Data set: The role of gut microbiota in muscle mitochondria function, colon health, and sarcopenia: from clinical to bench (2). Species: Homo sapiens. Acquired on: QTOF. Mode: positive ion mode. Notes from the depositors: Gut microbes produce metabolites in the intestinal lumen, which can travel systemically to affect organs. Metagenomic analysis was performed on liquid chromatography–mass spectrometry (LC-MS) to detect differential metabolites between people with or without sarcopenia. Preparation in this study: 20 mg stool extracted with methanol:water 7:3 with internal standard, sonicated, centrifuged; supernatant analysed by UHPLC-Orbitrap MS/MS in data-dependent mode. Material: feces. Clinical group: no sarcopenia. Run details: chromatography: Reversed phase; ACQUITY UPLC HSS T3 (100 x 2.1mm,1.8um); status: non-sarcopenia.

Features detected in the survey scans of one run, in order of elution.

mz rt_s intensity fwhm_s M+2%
499.4 558 4.2e2 8 -
491.4 558 3.0e2 7 -
143.0 559 3.4e2 4 -
319.2 559 1.2e3 79 -
387.2 560 6.8e2 3 -
396.3 560 1.2e3 6 -
409.2 560 6.2e2 3 -
314.3 560 4.2e2 25 -
281.2 560 3.7e2 5 -
335.2 560 3.1e2 9 -
130.2 561 3.6e2 33 -
304.3 561 2.7e2 7 -
427.3 561 1.6e3 4 -
405.3 561 1.3e3 3 -
422.3 561 6.5e2 4 -
453.3 561 4.7e2 6 -
388.3 561 3.3e2 3 -
277.2 561 3.3e2 6 -
510.4 562 1.6e3 4 -
532.3 562 5.9e2 5 -
581.3 562 3.7e2 2 -
207.2 562 2.9e2 4 -
157.0 563 3.0e2 2 -
333.2 563 2.8e2 7 -
464.3 563 8.9e2 4 -
330.3 564 5.5e2 7 -
228.1 564 5.0e2 77 -
491.4 564 3.5e2 9 -
457.3 564 3.4e2 2 -
623.3 565 3.8e2 2 -
486.3 565 3.2e2 4 -
366.2 566 1.2e3 3 -
335.3 566 4.6e2 2 -
403.3 566 4.2e2 3 -
513.3 566 4.4e2 2 -
597.3 567 4.7e2 3 -
163.1 567 4.7e2 24 -
317.2 567 3.4e2 3 -
353.3 567 1.7e3 4 -
375.3 567 1.3e3 3 -
